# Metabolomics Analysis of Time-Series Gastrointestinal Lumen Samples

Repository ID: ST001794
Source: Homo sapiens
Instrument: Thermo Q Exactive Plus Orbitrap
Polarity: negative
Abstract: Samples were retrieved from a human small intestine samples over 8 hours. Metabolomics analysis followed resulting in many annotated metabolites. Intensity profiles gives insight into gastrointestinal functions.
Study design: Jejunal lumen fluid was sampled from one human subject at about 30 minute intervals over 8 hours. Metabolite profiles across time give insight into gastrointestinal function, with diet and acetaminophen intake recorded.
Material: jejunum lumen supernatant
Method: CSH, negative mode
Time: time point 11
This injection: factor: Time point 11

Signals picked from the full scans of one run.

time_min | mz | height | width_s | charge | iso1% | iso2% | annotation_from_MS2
0.06 | 212.0169 | 1.2e6 | 3 | - | - | - |
0.14 | 154.9455 | 2.3e6 | 6 | - | - | - |
0.16 | 141.0151 | 3.8e6 | 7 | - | - | - |
0.20 | 141.0151 | 3.9e6 | 5 | - | - | - |
0.20 | 154.9455 | 2.3e6 | 3 | - | - | - |
0.22 | 212.1275 | 1.1e6 | 5 | - | - | - |
0.24 | 212.1315 | 1.2e6 | 5 | - | - | - |
0.31 | 141.0151 | 4.0e6 | 6 | - | - | - |
0.32 | 154.9456 | 2.4e6 | 6 | - | - | - |
0.36 | 415.0319 | 1.2e8 | 2 | 1 | 19 | 3 |
0.36 | 353.0860 | 2.2e7 | 2 | 1 | 17 | - | C16H17O9-
0.36 | 179.0332 | 2.1e7 | 2 | 1 | 10 | - |
0.36 | 191.0544 | 3.8e6 | 2 | - | - | - |
0.36 | 135.0433 | 2.2e6 | 1 | - | - | - |
0.36 | 429.0475 | 2.1e6 | 2 | - | - | - |
0.36 | 515.1169 | 2.0e6 | 2 | - | - | - |
0.36 | 403.0321 | 1.8e6 | 2 | - | - | - |
0.36 | 363.0969 | 1.3e6 | 1 | 1 | 23 | - |
0.36 | 337.0914 | 1.3e6 | 2 | - | - | - |
0.36 | 197.8063 | 1.2e6 | 1 | - | - | - |
0.36 | 212.1273 | 1.0e6 | 3 | - | - | - |
0.36 | 395.0967 | 1.0e6 | 1 | - | - | - |
0.36 | 333.0270 | 1.0e6 | 2 | - | - | - |
0.37 | 129.0175 | 3.3e6 | 3 | - | - | - |
0.37 | 230.0113 | 2.5e6 | 3 | - | - | - | C8H8NO5S-
0.37 | 270.9905 | 1.8e6 | 2 | - | - | - |
0.37 | 212.0180 | 1.3e6 | 16 | - | - | - |
0.37 | 317.0318 | 1.3e6 | 2 | - | - | - |
0.37 | 577.0631 | 1.2e6 | 2 | - | - | - |
0.38 | 273.0061 | 8.2e6 | 2 | - | - | - |
0.38 | 258.9904 | 3.7e6 | 2 | - | - | - | C9H7O7S-
0.38 | 188.9846 | 3.4e6 | 2 | - | - | - |
0.38 | 204.9797 | 2.9e6 | 2 | - | - | - |
0.38 | 283.0268 | 2.8e6 | 2 | - | - | - |
0.38 | 230.9953 | 2.8e6 | 2 | - | - | - |
0.38 | 245.0111 | 2.5e6 | 1 | - | - | - |
0.38 | 242.9953 | 2.5e6 | 2 | - | - | - |
0.38 | 484.2810 | 2.0e6 | 2 | - | - | - |
0.38 | 257.0111 | 2.0e6 | 2 | - | - | - |
0.38 | 246.9904 | 1.6e6 | 2 | - | - | - |
0.38 | 339.0161 | 1.3e6 | 2 | - | - | - |
0.38 | 511.3003 | 1.2e6 | 2 | - | - | - |
0.38 | 301.0008 | 1.1e6 | 2 | - | - | - |
0.38 | 244.9746 | 1.1e6 | 2 | - | - | - |
0.38 | 261.0061 | 1.1e6 | 2 | - | - | - |
0.38 | 610.3572 | 1.0e6 | 2 | - | - | - |
0.38 | 448.3045 | 8.5e7 | 2 | 1 | 28 | 5 |
0.38 | 464.2991 | 7.0e7 | 2 | 1 | 29 | 6 |
0.38 | 514.2817 | 3.5e7 | 2 | 1 | 29 | 4 |
0.38 | 352.0843 | 4.0e6 | 2 | - | - | - |
0.38 | 446.2890 | 3.7e6 | 2 | 1 | 32 | - |
0.38 | 364.9953 | 3.5e6 | 2 | - | - | - |
0.38 | 459.0944 | 2.6e6 | 2 | - | - | - |
0.38 | 378.0996 | 2.0e6 | 2 | 1 | 16 | - |
0.38 | 423.0009 | 1.5e6 | 2 | - | - | - |
0.38 | 243.1699 | 1.1e6 | 2 | - | - | - |
0.39 | 498.2871 | 8.1e7 | 2 | 1 | 28 | 3 |
0.39 | 496.2716 | 2.9e6 | 2 | 1 | 28 | - |
0.39 | 261.1230 | 1.4e6 | 3 | 1 | 20 | - |
0.40 | 215.0311 | 1.9e7 | 3 | 1 | 6 | 31 |
0.40 | 179.0544 | 1.8e7 | 2 | 1 | 7 | - |
0.40 | 161.0438 | 4.5e6 | 2 | 1 | 8 | - |
0.40 | 341.1071 | 4.1e6 | 2 | - | - | - |
0.40 | 239.0758 | 2.5e6 | 2 | - | - | - |
0.40 | 401.1281 | 2.4e6 | 2 | - | - | - |
0.40 | 119.0332 | 2.3e6 | 2 | - | - | - |
0.40 | 143.0331 | 2.3e6 | 2 | - | - | - |
0.40 | 628.3677 | 2.0e6 | 3 | 1 | 31 | - |
0.40 | 377.0838 | 1.8e6 | 3 | - | - | - |
0.40 | 790.4202 | 1.7e6 | 2 | - | - | - |
0.40 | 806.4151 | 1.6e6 | 2 | 1 | 31 | - |
0.40 | 253.0915 | 1.5e6 | 2 | - | - | - |
0.40 | 481.2419 | 1.4e6 | 3 | 1 | 20 | - |
0.40 | 323.0966 | 1.1e6 | 2 | - | - | - |
0.40 | 311.1670 | 1.1e6 | 1 | - | - | - |
0.40 | 325.1826 | 1.0e6 | 2 | - | - | - |
0.40 | 157.0349 | 1.0e6 | 2 | - | - | - |
0.41 | 367.1029 | 2.2e7 | 2 | 1 | 13 | - | C17H19O9-
0.41 | 360.1283 | 5.4e6 | 2 | - | - | - |
0.41 | 366.1070 | 5.0e6 | 2 | - | - | - |
0.41 | 180.0648 | 4.9e6 | 2 | 1 | 15 | - |
0.41 | 391.2866 | 4.9e6 | 3 | 1 | 20 | - |
0.41 | 243.0608 | 2.4e6 | 2 | 1 | 11 | - |
0.41 | 227.1385 | 2.0e6 | 2 | 1 | 8 | - |
0.41 | 352.1020 | 1.5e6 | 2 | 1 | 30 | - |
0.41 | 371.0519 | 1.4e6 | 2 | - | - | - |
0.41 | 469.1118 | 1.4e6 | 2 | 1 | 25 | - |
0.41 | 407.2016 | 1.3e6 | 2 | - | - | - |
0.41 | 497.1066 | 1.2e6 | 2 | - | - | - |
0.41 | 187.0959 | 1.2e6 | 2 | - | - | - |
0.41 | 361.0925 | 1.2e6 | 2 | - | - | - |
0.41 | 335.0756 | 7.7e7 | 2 | 1 | 18 | 3 | C16H15O8-
0.41 | 130.0855 | 2.0e7 | 2 | 1 | 7 | - |
0.41 | 310.1492 | 9.9e6 | 2 | - | - | - |
0.41 | 164.0699 | 6.7e6 | 4 | 1 | 10 | - | C9H11NO2 [M-H]-
0.41 | 344.1332 | 5.0e6 | 2 | 1 | 21 | - |
0.41 | 217.0014 | 3.9e6 | 1 | - | - | - |
0.41 | 365.0859 | 3.7e6 | 2 | 1 | 18 | - | C17H17O9-
0.41 | 233.0652 | 3.5e6 | 2 | 1 | 8 | 10 |
0.41 | 173.0438 | 1.9e6 | 3 | - | - | - |
0.41 | 116.0699 | 1.9e6 | 2 | - | - | - |
0.41 | 296.1335 | 1.8e6 | 2 | - | - | - |
0.41 | 203.0810 | 1.7e6 | 5 | 1 | 15 | - |
0.41 | 145.0600 | 1.7e6 | 2 | - | - | - |
0.41 | 219.0496 | 1.6e6 | 2 | - | - | - |
0.41 | 349.0912 | 1.5e6 | 2 | - | - | - |
0.41 | 165.0400 | 1.5e6 | 2 | - | - | - |
0.41 | 287.0546 | 1.4e6 | 2 | - | - | - |
0.41 | 212.1293 | 1.3e6 | 9 | - | - | - |
0.41 | 307.0808 | 1.3e6 | 2 | - | - | - |
0.41 | 671.1589 | 1.2e6 | 2 | - | - | - |
0.41 | 350.0858 | 1.1e6 | 3 | - | - | - |
0.42 | 171.1009 | 3.7e6 | 2 | 1 | 11 | - | C9H15O3-
0.42 | 150.0542 | 2.3e6 | 4 | - | - | - |
0.42 | 212.0888 | 1.3e6 | 5 | - | - | - |
0.43 | 141.0151 | 2.1e7 | 6 | 1 | 4 | 1 |
0.43 | 242.1747 | 2.7e6 | 3 | 1 | 14 | - | C13H24NO3-
0.44 | 212.0158 | 1.3e6 | 28 | - | - | - |
0.44 | 546.3021 | 1.2e6 | 2 | 1 | 32 | - |
0.44 | 464.2991 | 4.8e7 | 2 | 1 | 29 | 5 |
0.44 | 514.2817 | 1.7e7 | 2 | 1 | 28 | - |
0.44 | 205.0425 | 3.3e6 | 4 | 1 | 13 | - |
0.44 | 221.1167 | 3.2e6 | 3 | 1 | 15 | - |
0.44 | 446.2890 | 3.1e6 | 2 | - | - | - |
0.44 | 329.2317 | 2.5e6 | 2 | 1 | 26 | - |
0.44 | 496.2716 | 1.1e6 | 3 | - | - | - |
0.45 | 913.6128 | 1.1e6 | 2 | - | - | - |
0.46 | 448.3045 | 2.8e8 | 3 | 1 | 28 | 5 |
0.46 | 498.2870 | 1.1e8 | 3 | 1 | 30 | 4 |
0.46 | 897.6175 | 8.2e6 | 2 | 1 | 56 | 18 |
0.46 | 530.3072 | 4.0e6 | 3 | 1 | 31 | - |
0.46 | 947.5993 | 2.2e6 | 2 | 1 | 50 | - |
0.46 | 124.5715 | 1.3e6 | 3 | - | - | - |
0.46 | 484.2810 | 1.0e6 | 2 | - | - | - |
0.47 | 512.3028 | 1.2e6 | 2 | 1 | 23 | - |
0.47 | 556.3285 | 1.9e7 | 2 | 1 | 34 | - |
0.47 | 193.0489 | 4.2e6 | 2 | 1 | 7 | - |
0.47 | 465.3196 | 1.8e6 | 3 | 1 | 24 | - |
0.47 | 506.3461 | 1.7e6 | 2 | - | - | - |
0.47 | 212.0190 | 1.2e6 | 3 | - | - | - |
0.47 | 554.3130 | 1.1e6 | 2 | 1 | 39 | - |
0.48 | 293.1743 | 1.5e6 | 2 | - | - | - |
0.48 | 212.1322 | 1.1e6 | 3 | - | - | - |
0.48 | 267.0650 | 1.1e6 | 2 | - | - | - |
0.50 | 158.0593 | 7.1e6 | 1 | 1 | 12 | - |
0.50 | 407.2782 | 1.0e6 | 1 | - | - | - |
0.51 | 515.3022 | 5.6e6 | 2 | 1 | 29 | - |
0.51 | 551.3023 | 2.0e6 | 2 | 1 | 38 | - |
0.52 | 482.2922 | 3.1e7 | 2 | 1 | 31 | 3 |
0.52 | 432.3096 | 5.7e6 | 2 | 1 | 32 | - |
0.54 | 339.2635 | 1.1e7 | 2 | 1 | 21 | 3 |
0.54 | 540.3341 | 1.8e6 | 2 | 1 | 30 | - |
0.56 | 174.9521 | 1.0e6 | 55 | - | - | - |
0.56 | 212.0825 | 2.8e6 | 2 | - | - | - |
0.56 | 313.2369 | 1.8e6 | 3 | 1 | 22 | - | FA 18:1;O2, C18H34O4 [M-H]-
0.56 | 212.1324 | 1.1e6 | 5 | - | - | - |
0.57 | 535.3073 | 1.4e7 | 2 | 1 | 35 | - |
0.58 | 154.9456 | 1.6e6 | 7 | - | - | - |
0.59 | 277.1795 | 1.0e7 | 2 | 1 | 20 | 2 |
0.59 | 474.2603 | 1.3e6 | 2 | - | - | - |
0.60 | 265.1466 | 1.3e7 | 2 | 1 | 12 | 5 |
0.61 | 353.0862 | 1.3e6 | 16 | 1 | 20 | - | Chlorogenic Acid, C16H18O9 [M-H]-
0.62 | 297.1515 | 5.2e6 | 3 | 1 | 18 | 6 | C16H25O3S-
0.62 | 429.2504 | 1.5e6 | 3 | 1 | 27 | 34 |
0.63 | 141.0152 | 4.3e6 | 3 | - | - | - |
0.63 | 413.2557 | 3.0e6 | 4 | 1 | 24 | 32 |
0.63 | 499.3077 | 2.4e6 | 2 | 1 | 34 | - |
0.63 | 359.2687 | 1.5e6 | 4 | 1 | 22 | - |
0.63 | 293.2108 | 1.0e6 | 3 | 1 | 16 | - |
0.64 | 154.9456 | 2.3e6 | 7 | - | - | - |
0.64 | 323.2212 | 1.5e6 | 3 | 1 | 25 | - |
0.65 | 313.1795 | 1.5e6 | 2 | 1 | 25 | - |
0.66 | 208.9332 | 1.1e6 | 13 | - | - | - |
0.67 | 551.3025 | 1.3e6 | 2 | - | - | - |
0.68 | 431.2184 | 1.3e6 | 2 | - | - | - |
0.68 | 395.2420 | 1.2e6 | 2 | 1 | 23 | - |
0.69 | 339.2159 | 2.3e6 | 2 | 1 | 19 | - | C19H31O5-
0.70 | 476.2758 | 4.2e7 | 2 | 1 | 25 | 4 |
0.70 | 309.1726 | 2.8e6 | 2 | - | - | - |
0.72 | 311.1671 | 1.6e7 | 3 | 1 | 19 | 4 |
0.73 | 529.2993 | 3.3e6 | 2 | 1 | 31 | - |
0.74 | 295.2263 | 7.7e6 | 3 | 1 | 18 | 2 |
0.74 | 535.3075 | 1.3e6 | 2 | 1 | 32 | - |
0.74 | 212.1289 | 1.2e6 | 11 | 1 | 11 | - |
0.75 | 293.1778 | 1.0e7 | 1 | - | - | - |
0.75 | 507.2703 | 5.4e6 | 1 | - | - | - |
0.75 | 293.2108 | 4.1e6 | 2 | 1 | 16 | - |
0.75 | 353.1986 | 1.6e6 | 2 | - | - | - |
0.75 | 325.1826 | 2.1e7 | 1 | 1 | 21 | 5 | C18H29O3S-
0.75 | 735.3783 | 7.6e6 | 1 | 1 | 41 | - |
0.75 | 297.2419 | 4.3e6 | 2 | - | - | - | C18H33O3-
0.75 | 271.2266 | 3.9e6 | 1 | - | - | - | C16H31O3-
0.75 | 675.3569 | 2.6e6 | 2 | - | - | - |
0.75 | 571.2863 | 1.9e6 | 2 | - | - | - |
0.75 | 711.3338 | 1.5e6 | 2 | - | - | - |
0.75 | 339.1981 | 1.4e6 | 2 | - | - | - |
0.75 | 269.2110 | 1.2e6 | 2 | 1 | 15 | - |
0.77 | 154.9456 | 2.1e6 | 5 | - | - | - |
0.79 | 212.0191 | 1.1e6 | 5 | - | - | - |
0.82 | 141.0152 | 3.8e6 | 23 | - | - | - |
